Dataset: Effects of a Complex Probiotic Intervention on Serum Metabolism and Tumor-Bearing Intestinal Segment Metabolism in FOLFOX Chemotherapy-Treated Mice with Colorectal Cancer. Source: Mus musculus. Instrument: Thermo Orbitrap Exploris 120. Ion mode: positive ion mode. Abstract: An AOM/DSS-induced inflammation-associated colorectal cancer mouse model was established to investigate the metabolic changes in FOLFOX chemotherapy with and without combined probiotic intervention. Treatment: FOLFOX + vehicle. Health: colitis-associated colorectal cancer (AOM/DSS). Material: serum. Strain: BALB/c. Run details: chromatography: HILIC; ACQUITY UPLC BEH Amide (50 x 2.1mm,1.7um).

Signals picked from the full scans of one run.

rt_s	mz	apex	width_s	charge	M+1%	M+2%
30	327.201	1.8e6	5	-	-	-
30	108.056	1.6e6	7	-	-	-
30	365.232	1.3e6	3	-	-	-
30	733.617	1.2e6	8	-	-	-
30	125.071	1.1e6	10	-	-	-
30	130.086	6.3e5	5	-	-	-
30	227.175	6.3e5	3	-	-	-
30	470.384	5.6e5	5	-	-	-
30	185.128	4.9e5	3	-	-	-
30	198.087	4.5e5	3	-	-	-
30	726.560	3.4e5	3	-	-	-
30	720.589	3.4e5	7	-	-	-
30	822.536	3.1e5	6	-	-	-
30	84.081	3.0e5	11	-	-	-
30	130.159	2.6e5	8	-	-	-
30	90.179	1.5e6	5	-	-	-
30	792.552	1.4e6	3	1	39	28
30	478.197	1.0e6	3	-	-	-
30	371.227	7.5e5	3	-	-	-
30	348.311	6.9e5	3	-	-	-
30	188.967	6.2e5	3	-	-	-
30	758.661	5.9e5	4	-	-	-
30	787.677	5.6e5	4	-	-	-
30	350.290	5.5e5	3	-	-	-
30	547.219	5.2e5	4	-	-	-
30	149.071	3.5e5	9	-	-	-
30	158.012	2.6e5	3	-	-	-
30	81.045	2.1e5	7	-	-	-
31	111.055	2.2e6	7	-	-	-
31	716.565	1.3e6	3	-	-	-
31	84.621	1.3e6	14	-	-	-
31	702.564	1.2e6	5	-	-	-
31	244.263	7.5e5	3	-	-	-
31	116.071	5.6e5	3	-	-	-
31	122.071	4.0e5	10	-	-	-
32	902.699	2.9e6	3	1	60	-
32	84.510	2.8e6	10	-	-	-
32	582.457	1.7e6	3	-	-	-
32	88.076	1.5e6	9	-	-	-
32	744.553	1.3e6	9	-	-	-
32	742.537	8.0e5	2	-	-	-
32	140.002	7.0e5	6	-	-	-
32	181.028	4.4e5	7	-	-	-
32	81.619	2.6e5	7	-	-	-
32	84.733	2.3e5	3	-	-	-
32	878.570	2.9e6	2	-	-	-
32	894.693	2.7e6	2	1	48	-
32	844.620	2.5e6	3	-	-	-
32	866.661	2.4e6	3	1	60	-
32	804.629	2.0e6	4	-	-	-
32	90.957	2.0e6	3	-	-	-
32	802.574	1.5e6	3	-	-	-
32	205.097	1.5e6	3	-	-	-
33	520.333	2.5e6	4	-	-	-
33	85.175	2.1e6	3	-	-	-
33	870.538	1.6e6	3	-	-	-
33	88.290	1.5e6	2	-	-	-
33	87.842	1.3e6	2	-	-	-
33	870.692	9.9e5	3	-	-	-
33	817.648	5.2e5	9	-	-	-
34	774.542	3.1e6	3	1	55	-
34	91.177	1.9e6	3	-	-	-
34	764.559	1.3e6	3	-	-	-
34	842.662	1.2e6	3	-	-	-
34	564.360	1.1e6	10	-	-	-
34	202.652	1.0e6	3	-	-	-
34	818.562	2.3e6	4	1	79	-
34	332.331	1.8e6	3	-	-	-
34	820.077	1.5e6	4	-	-	-
34	201.645	1.3e6	3	-	-	-
34	85.399	8.1e5	3	-	-	-
35	792.553	3.1e6	3	1	49	-
35	822.543	2.9e6	3	-	-	-
35	774.637	1.7e6	3	1	41	-
35	90.403	1.5e6	3	-	-	-
35	302.305	1.4e6	6	-	-	-
36	87.736	2.5e6	4	-	-	-
36	794.566	2.4e6	5	-	-	-
36	196.652	1.0e6	4	-	-	-
36	85.843	2.3e6	4	-	-	-
36	86.728	1.8e6	3	-	-	-
36	84.062	1.5e6	4	-	-	-
36	85.955	1.2e6	4	-	-	-
37	718.575	2.2e6	7	1	65	-
37	784.078	2.1e6	3	-	-	-
37	728.561	1.9e6	7	-	-	-
37	189.645	1.9e6	3	-	-	-
37	828.613	1.8e6	3	-	-	-
37	189.767	1.4e6	3	-	-	-
37	766.534	1.4e6	6	-	-	-
37	741.528	1.2e6	5	-	-	-
37	190.019	9.3e5	3	-	-	-
37	193.098	9.2e5	3	-	-	-
37	81.395	9.0e5	4	-	-	-
37	190.148	8.7e5	3	-	-	-
37	86.840	8.4e5	3	-	-	-
37	88.503	8.0e5	4	-	-	-
37	189.894	7.5e5	3	-	-	-
37	190.143	6.8e5	3	-	-	-
38	730.575	2.6e6	7	1	43	-
38	764.524	2.5e6	5	1	48	-
38	700.526	2.0e6	5	-	-	-
38	771.065	1.8e6	4	-	-	-
38	770.062	1.7e6	5	-	-	-
38	1149.351	1.0e6	3	-	-	-
38	81.842	8.4e5	4	-	-	-
39	720.553	3.0e6	5	1	49	-
39	776.573	1.7e6	5	-	-	-
39	742.535	1.7e6	5	-	-	-
39	740.519	1.5e6	5	-	-	-
39	772.549	1.1e6	5	-	-	-
39	428.777	7.1e5	3	-	-	-
39	716.557	5.4e5	2	-	-	-
39	286.310	3.8e5	3	-	-	-
40	718.537	2.7e6	5	1	38	-
40	750.602	2.7e6	5	1	46	-
40	86.060	2.2e6	3	-	-	-
40	774.563	1.7e6	6	1	57	-
40	702.539	1.6e6	7	-	-	-
40	266.186	1.3e6	4	-	-	-
40	398.761	1.2e6	3	-	-	-
40	270.315	5.3e5	3	-	-	-
40	529.529	2.4e6	3	1	30	-
40	78.175	3.9e5	7	-	-	-
40	796.621	3.4e5	5	-	-	-
40	72.081	3.0e5	38	-	-	-
41	573.555	2.2e6	3	1	41	-
41	802.591	2.1e6	7	1	44	-
41	150.058	1.8e6	4	-	-	-
41	258.279	1.3e6	3	-	-	-
41	822.604	1.1e6	7	1	61	-
41	826.598	1.0e6	6	-	-	-
41	617.583	9.9e5	3	1	43	-
41	309.109	8.6e5	7	-	-	-
41	701.560	5.3e5	6	-	-	-
41	799.605	4.5e5	5	-	-	-
41	848.558	4.3e5	10	-	-	-
41	310.222	3.6e5	4	-	-	-
41	801.580	3.5e5	4	-	-	-
41	212.118	3.1e5	4	-	-	-
41	794.606	2.5e5	6	-	-	-
41	159.008	2.2e5	3	-	-	-
42	274.274	3.2e6	5	1	17	-
42	866.624	8.5e5	5	1	60	-
42	836.547	8.2e5	5	-	-	-
42	844.527	7.0e5	11	1	65	-
42	242.284	6.5e5	4	-	-	-
42	838.558	6.2e5	3	1	37	-
42	99.055	6.0e5	13	-	-	-
42	90.091	5.4e5	45	-	-	-
42	772.525	4.9e5	5	-	-	-
42	749.525	4.3e5	6	-	-	-
42	241.093	3.1e5	3	-	-	-
42	92.037	2.2e5	45	-	-	-
42	173.071	2.1e6	25	-	-	-
42	86.096	1.4e6	5	-	-	-
42	804.607	8.0e5	8	-	-	-
42	795.570	6.3e5	9	-	-	-
42	113.071	5.5e5	5	-	-	-
42	279.083	4.6e5	5	-	-	-
42	170.079	4.2e5	25	-	-	-
42	661.607	4.2e5	3	-	-	-
42	870.653	2.7e5	5	-	-	-
42	400.305	2.4e5	3	-	-	-
42	501.304	2.1e5	7	-	-	-
42	244.263	2.0e5	4	-	-	-
42	157.076	1.9e5	20	-	-	-
42	205.118	1.5e5	3	-	-	-
43	318.300	7.3e5	6	-	-	-
43	842.625	7.1e5	6	1	62	-
43	827.600	5.6e5	7	-	-	-
43	200.237	5.1e5	4	-	-	-
43	191.082	4.3e5	31	-	-	-
43	81.045	3.8e5	30	-	-	-
43	172.087	3.7e5	27	-	-	-
43	766.576	2.8e5	6	-	-	-
43	627.534	2.8e5	35	1	62	-
43	689.560	2.4e5	14	-	-	-
43	188.082	2.1e5	31	-	-	-
43	242.113	2.0e5	4	-	-	-
43	279.093	1.8e5	42	-	-	-
44	902.576	6.3e5	33	-	-	-
44	252.126	4.1e5	5	-	-	-
44	493.292	3.7e5	17	-	-	-
44	818.592	3.4e5	8	-	-	-
44	429.373	2.7e5	25	-	-	-
44	101.071	2.6e5	31	-	-	-
44	191.023	2.2e5	4	-	-	-
44	904.586	2.1e5	33	-	-	-
44	288.253	1.9e5	11	-	-	-
44	162.055	1.6e5	15	-	-	-
44	234.149	1.6e5	3	-	-	-
44	218.092	1.7e6	27	1	13	-
44	88.076	1.4e6	31	-	-	-
44	300.290	8.3e5	4	1	18	-
44	180.175	8.1e5	3	-	-	-
44	198.185	8.1e5	4	-	-	-
44	171.092	7.0e5	21	-	-	-
44	266.173	7.0e5	4	-	-	-
44	246.133	6.4e5	7	-	-	-
44	158.060	6.2e5	27	-	-	-
44	99.092	6.0e5	23	-	-	-
44	272.186	5.4e5	13	-	-	-
44	167.081	5.4e5	17	-	-	-
44	130.086	4.8e5	7	-	-	-
44	177.066	4.1e5	28	-	-	-
44	85.076	3.4e5	27	-	-	-
44	146.060	3.4e5	27	-	-	-
44	325.104	3.0e5	5	-	-	-
44	252.159	2.7e5	12	-	-	-
44	849.561	2.7e5	19	-	-	-
44	714.468	2.5e5	8	-	-	-
44	856.583	2.4e5	22	-	-	-
44	282.147	2.2e5	3	-	-	-
44	181.108	1.9e5	4	-	-	-
44	337.274	1.7e5	17	-	-	-
44	217.057	1.7e5	3	-	-	-
44	670.577	1.6e5	4	-	-	-
44	199.108	1.5e5	5	-	-	-
44	482.294	1.5e5	11	-	-	-
44	275.048	1.5e5	7	-	-	-
44	339.289	1.3e5	15	-	-	-
44	144.102	1.2e5	23	-	-	-
45	169.076	2.9e6	32	-	-	-
45	108.056	1.9e6	30	1	7	-
45	125.071	1.4e6	33	1	8	-
45	167.093	9.3e5	5	-	-	-
45	175.087	8.6e5	33	-	-	-
45	171.149	7.5e5	33	-	-	-
45	122.081	6.0e5	32	-	-	-
45	140.082	4.1e5	5	-	-	-
45	154.053	3.9e5	3	-	-	-
45	149.071	3.2e5	30	-	-	-
45	97.040	3.1e5	29	-	-	-
45	251.077	3.0e5	4	-	-	-
45	118.086	2.6e5	31	-	-	-
45	289.248	2.5e5	4	-	-	-
45	147.055	2.4e5	31	-	-	-
45	137.046	2.4e5	5	-	-	-
45	246.097	2.2e5	4	-	-	-
45	306.124	2.0e5	28	-	-	-
45	85.028	1.9e5	50	-	-	-
45	883.517	1.6e5	12	-	-	-
45	120.081	1.3e5	7	-	-	-
45	141.102	1.2e5	15	-	-	-
45	854.557	1.2e5	26	-	-	-
46	712.454	4.8e5	8	1	45	-
46	181.097	4.5e5	5	-	-	-
46	170.071	3.4e5	31	-	-	-
46	524.371	2.8e5	23	-	-	-
46	84.044	2.8e5	34	-	-	-
46	881.505	2.3e5	14	1	53	-
46	135.044	2.0e5	30	-	-	-
46	219.076	1.8e5	25	-	-	-
46	228.123	1.6e5	3	-	-	-
46	421.259	1.4e5	6	-	-	-
46	98.096	1.3e5	50	-	-	-
46	100.112	1.3e5	29	-	-	-
46	509.288	4.5e5	19	1	31	-
46	511.303	4.5e5	17	-	-	-
46	770.483	4.1e5	15	-	-	-
46	500.304	4.0e5	12	-	-	-
46	245.095	3.5e5	5	-	-	-
46	110.071	3.5e5	37	-	-	-
46	344.316	2.8e5	5	-	-	-
46	132.102	2.6e5	33	-	-	-
46	174.074	2.3e5	19	-	-	-
46	137.071	2.1e5	24	-	-	-
46	148.060	2.0e5	30	-	-	-
46	174.079	2.0e5	21	-	-	-
46	126.055	2.0e5	25	-	-	-
46	199.180	1.9e5	36	-	-	-
46	186.066	1.6e5	29	-	-	-
46	423.275	1.2e5	5	-	-	-
47	790.559	3.3e5	11	-	-	-
47	819.592	1.5e5	5	-	-	-
47	909.535	1.5e5	21	-	-	-
47	72.044	1.4e5	26	-	-	-
47	127.087	1.0e5	25	-	-	-
47	171.055	9.2e4	23	-	-	-
48	279.159	4.7e5	47	1	19	-
48	286.101	3.5e5	11	-	-	-
48	221.092	2.7e5	19	-	-	-
48	1048.605	2.5e5	4	-	-	-
48	614.484	2.2e5	44	-	-	-
48	207.076	2.1e5	15	-	-	-
48	517.331	1.8e5	12	-	-	-
48	246.243	1.7e5	5	-	-	-
48	282.120	1.7e5	4	-	-	-
48	411.322	1.6e5	15	-	-	-
48	211.119	1.5e5	5	-	-	-
48	300.202	1.3e5	23	-	-	-
48	209.074	2.3e6	5	1	11	-
48	289.031	8.3e5	5	-	-	-
48	777.583	7.4e5	15	-	-	-
48	139.050	5.4e5	5	-	-	-
48	326.987	4.0e5	7	-	-	-
48	1046.594	2.7e5	5	1	74	-
48	190.032	1.6e5	4	-	-	-
48	385.306	1.5e5	21	-	-	-
48	347.160	1.5e5	3	-	-	-
48	333.144	1.4e5	15	-	-	-
48	146.081	1.2e5	9	-	-	-
49	173.067	1.1e6	5	-	-	-
49	186.222	1.1e6	66	1	16	-
49	311.013	5.0e5	5	-	-	-
49	242.175	4.8e5	7	-	-	-
49	130.061	3.1e5	5	-	-	-
49	372.274	2.1e5	7	-	-	-
49	865.528	1.8e5	13	-	-	-
49	232.118	1.4e5	5	-	-	-
49	291.113	1.4e5	19	-	-	-
49	260.186	1.2e5	3	-	-	-
50	786.637	4.3e5	18	-	-	-
50	308.139	3.4e5	5	-	-	-
50	820.638	2.1e5	11	-	-	-
50	818.631	1.1e5	5	-	-	-
50	87.055	2.8e5	33	-	-	-
50	416.301	2.3e5	5	-	-	-
50	189.066	1.9e5	31	-	-	-
50	519.404	1.8e5	5	-	-	-
50	152.071	1.3e5	26	-	-	-
50	162.076	1.0e5	25	-	-	-
51	144.982	8.3e5	26	-	-	-
51	103.050	4.6e5	5	-	-	-
51	257.059	4.3e5	5	-	-	-
51	128.082	3.1e5	38	-	-	-
51	237.149	2.9e5	5	-	-	-
51	333.206	2.7e5	4	-	-	-
51	213.038	2.0e5	5	-	-	-
51	678.470	2.0e5	15	-	-	-
51	188.201	1.9e5	6	-	-	-
51	240.033	1.7e5	4	-	-	-
51	417.118	1.5e5	4	-	-	-
51	289.183	1.3e5	11	-	-	-
51	319.227	1.2e5	5	-	-	-
51	148.961	1.2e5	5	-	-	-
51	139.915	1.2e5	5	-	-	-
51	536.166	1.1e5	26	-	-	-
51	142.123	1.1e5	20	-	-	-
51	107.967	9.8e4	5	-	-	-
51	377.230	7.9e4	5	-	-	-
52	175.082	1.2e6	4	-	-	-
52	197.064	8.5e5	5	-	-	-
52	230.175	6.4e5	2	-	-	-
52	212.164	5.7e5	2	-	-	-
52	115.050	1.9e5	5	-	-	-
52	180.088	1.7e5	6	-	-	-
52	85.040	1.7e5	4	-	-	-
52	209.023	1.7e5	10	-	-	-
52	686.439	1.5e5	11	-	-	-
52	166.050	1.3e5	19	-	-	-
52	235.119	2.5e5	6	-	-	-
52	312.217	8.9e4	8	-	-	-
52	143.034	7.7e4	3	-	-	-
52	219.174	6.8e4	3	-	-	-
53	122.071	4.2e5	33	-	-	-
53	132.987	1.6e5	9	-	-	-
53	253.093	1.2e5	5	-	-	-
53	176.090	1.1e5	9	-	-	-
53	409.306	1.1e5	14	-	-	-
53	492.280	9.7e4	11	-	-	-
53	179.118	8.9e4	16	-	-	-
53	118.069	7.9e4	4	-	-	-
53	179.064	7.8e4	5	-	-	-
54	202.217	9.1e5	7	1	16	-
54	191.077	3.8e5	5	-	-	-
54	146.980	3.8e5	25	-	-	-
54	533.287	2.2e5	15	-	-	-
54	143.082	1.8e5	9	-	-	-
54	239.164	1.3e5	4	-	-	-
54	227.994	1.2e5	14	-	-	-
54	148.072	1.1e5	4	-	-	-
54	88.039	1.1e5	5	-	-	-
54	293.113	1.1e5	3	-	-	-
54	788.518	9.5e4	4	-	-	-
54	275.277	9.4e4	6	-	-	-
54	549.259	8.5e4	5	-	-	-
54	213.059	7.7e5	5	-	-	-
54	154.098	4.8e5	6	-	-	-
54	229.033	3.7e5	5	-	-	-
54	258.108	2.7e5	5	-	-	-
54	851.639	1.7e5	27	-	-	-
54	270.112	1.2e5	24	-	-	-
54	213.077	1.2e5	20	-	-	-
54	391.209	1.1e5	13	-	-	-
54	204.077	9.8e4	20	-	-	-
54	407.183	9.6e4	9	-	-	-
54	850.566	9.5e4	5	-	-	-
54	253.064	9.1e4	6	-	-	-
55	822.539	2.5e5	17	1	46	-
55	827.565	1.5e5	15	-	-	-
55	907.529	1.2e5	21	-	-	-
55	88.503	7.9e4	4	-	-	-
56	137.046	7.0e5	5	-	-	-
56	457.023	6.3e5	7	1	16	-
56	145.076	4.8e5	7	-	-	-
56	491.277	3.6e5	18	-	-	-
56	341.073	3.2e5	4	-	-	-
56	750.564	2.9e5	12	1	58	-
